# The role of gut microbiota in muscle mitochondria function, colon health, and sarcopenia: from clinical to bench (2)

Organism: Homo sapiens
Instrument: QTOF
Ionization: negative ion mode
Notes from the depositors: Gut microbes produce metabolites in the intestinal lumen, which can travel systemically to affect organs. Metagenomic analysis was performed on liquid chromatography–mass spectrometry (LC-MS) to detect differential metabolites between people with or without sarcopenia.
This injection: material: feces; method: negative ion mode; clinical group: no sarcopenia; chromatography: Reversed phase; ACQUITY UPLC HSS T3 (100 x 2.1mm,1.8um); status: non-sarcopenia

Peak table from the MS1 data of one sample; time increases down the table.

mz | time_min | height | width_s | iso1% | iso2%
903.346 | 1.26 | 4.3e2 | 2 | - | -
476.125 | 1.26 | 3.8e2 | 3 | - | -
781.295 | 1.27 | 1.2e3 | 5 | 31 | -
879.263 | 1.27 | 8.6e2 | 6 | 40 | -
238.082 | 1.27 | 4.9e2 | 3 | - | -
206.996 | 1.27 | 3.8e2 | 3 | - | -
215.140 | 1.28 | 1.1e3 | 3 | - | -
844.291 | 1.28 | 7.4e2 | 6 | - | -
817.272 | 1.29 | 1.0e3 | 5 | 35 | 39
225.062 | 1.29 | 6.4e2 | 4 | - | -
124.041 | 1.29 | 4.7e2 | 5 | - | -
278.003 | 1.29 | 4.4e2 | 2 | - | -
176.032 | 1.29 | 3.3e2 | 3 | - | -
239.056 | 1.29 | 3.2e2 | 4 | - | -
285.109 | 1.30 | 8.6e2 | 6 | - | -
150.042 | 1.30 | 4.6e2 | 2 | - | -
197.067 | 1.30 | 3.9e2 | 2 | - | -
259.999 | 1.30 | 1.3e3 | 3 | - | -
59.015 | 1.30 | 1.2e3 | 4 | - | -
229.071 | 1.30 | 6.1e2 | 18 | - | -
289.093 | 1.30 | 4.7e2 | 6 | - | -
185.045 | 1.30 | 3.8e2 | 5 | - | -
261.028 | 1.30 | 3.7e2 | 3 | - | -
245.946 | 1.30 | 3.7e2 | 4 | - | -
259.082 | 1.30 | 3.4e2 | 10 | - | -
119.037 | 1.30 | 2.8e2 | 3 | - | -
275.994 | 1.31 | 6.4e2 | 4 | - | -
199.071 | 1.31 | 5.7e2 | 4 | - | -
251.948 | 1.31 | 5.1e2 | 3 | - | -
135.031 | 1.31 | 4.7e2 | 4 | - | -
183.878 | 1.31 | 4.7e2 | 5 | - | -
222.989 | 1.31 | 4.5e2 | 6 | - | -
287.915 | 1.31 | 3.7e2 | 3 | - | -
139.889 | 1.32 | 6.0e2 | 4 | - | -
217.071 | 1.32 | 6.0e2 | 5 | - | -
231.898 | 1.32 | 4.9e2 | 4 | - | -
141.885 | 1.32 | 4.0e2 | 3 | - | -
253.919 | 1.32 | 4.0e2 | 3 | - | -
225.910 | 1.32 | 3.9e2 | 4 | - | -
254.924 | 1.32 | 3.8e2 | 3 | - | -
282.083 | 1.33 | 4.8e2 | 3 | - | -
192.935 | 1.33 | 4.2e2 | 4 | - | -
130.943 | 1.33 | 3.8e2 | 10 | - | -
145.051 | 1.34 | 4.1e2 | 6 | - | -
210.088 | 1.35 | 5.6e2 | 8 | - | -
185.875 | 1.35 | 3.5e2 | 8 | - | -
201.835 | 1.35 | 3.1e2 | 4 | - | -
228.051 | 1.35 | 2.9e2 | 2 | - | -
176.986 | 1.35 | 6.5e2 | 5 | - | -
141.018 | 1.35 | 3.1e2 | 3 | - | -
143.036 | 1.36 | 2.8e2 | 5 | - | -
216.909 | 1.37 | 3.3e2 | 6 | - | -
127.871 | 1.38 | 1.2e3 | 16 | - | -
981.016 | 1.38 | 4.0e2 | 38 | - | -
189.858 | 1.38 | 3.5e2 | 4 | - | -
375.097 | 1.38 | 3.4e2 | 4 | - | -
983.989 | 1.38 | 2.3e2 | 5 | - | -
170.884 | 1.39 | 6.0e2 | 64 | - | -
271.930 | 1.40 | 6.2e2 | 6 | - | -
85.030 | 1.40 | 4.6e2 | 8 | - | -
181.036 | 1.40 | 3.6e2 | 2 | - | -
178.951 | 1.40 | 2.5e2 | 8 | - | -
101.025 | 1.40 | 4.9e2 | 10 | - | -
273.928 | 1.40 | 3.4e2 | 6 | - | -
158.847 | 1.41 | 4.6e2 | 18 | - | -
114.056 | 1.41 | 4.4e2 | 10 | - | -
193.816 | 1.41 | 3.7e2 | 8 | - | -
157.863 | 1.41 | 3.6e2 | 11 | - | -
180.831 | 1.41 | 2.8e2 | 5 | - | -
194.928 | 1.42 | 9.9e2 | 28 | - | -
303.072 | 1.42 | 4.4e2 | 9 | - | -
115.041 | 1.42 | 3.0e2 | 5 | - | -
223.847 | 1.44 | 5.8e2 | 27 | - | -
144.067 | 1.45 | 3.6e2 | 2 | - | -
203.886 | 1.45 | 5.0e2 | 28 | - | -
188.093 | 1.45 | 3.6e2 | 4 | - | -
186.856 | 1.45 | 3.5e2 | 22 | - | -
181.839 | 1.45 | 3.5e2 | 10 | - | -
113.025 | 1.45 | 3.0e2 | 3 | - | -
197.903 | 1.46 | 4.0e2 | 27 | - | -
162.807 | 1.46 | 3.5e2 | 6 | - | -
89.025 | 1.46 | 3.3e2 | 3 | - | -
201.835 | 1.46 | 3.1e2 | 3 | - | -
186.883 | 1.46 | 3.0e2 | 7 | - | -
176.837 | 1.47 | 1.1e3 | 65 | - | -
178.834 | 1.47 | 9.7e2 | 69 | - | -
243.898 | 1.47 | 5.3e2 | 12 | - | -
145.051 | 1.47 | 4.0e2 | 8 | - | -
177.845 | 1.48 | 7.7e2 | 29 | - | -
179.841 | 1.48 | 7.1e2 | 29 | - | -
275.076 | 1.48 | 3.4e2 | 5 | - | -
1036.991 | 1.48 | 2.8e2 | 6 | - | -
184.885 | 1.49 | 5.0e2 | 28 | - | -
321.904 | 1.49 | 3.0e2 | 3 | - | -
180.053 | 1.50 | 7.3e2 | 5 | - | -
378.917 | 1.50 | 4.7e2 | 101 | - | -
87.010 | 1.50 | 3.2e2 | 14 | - | -
167.882 | 1.50 | 3.8e2 | 7 | - | -
495.168 | 1.50 | 2.6e2 | 4 | - | -
196.047 | 1.52 | 5.9e2 | 6 | - | -
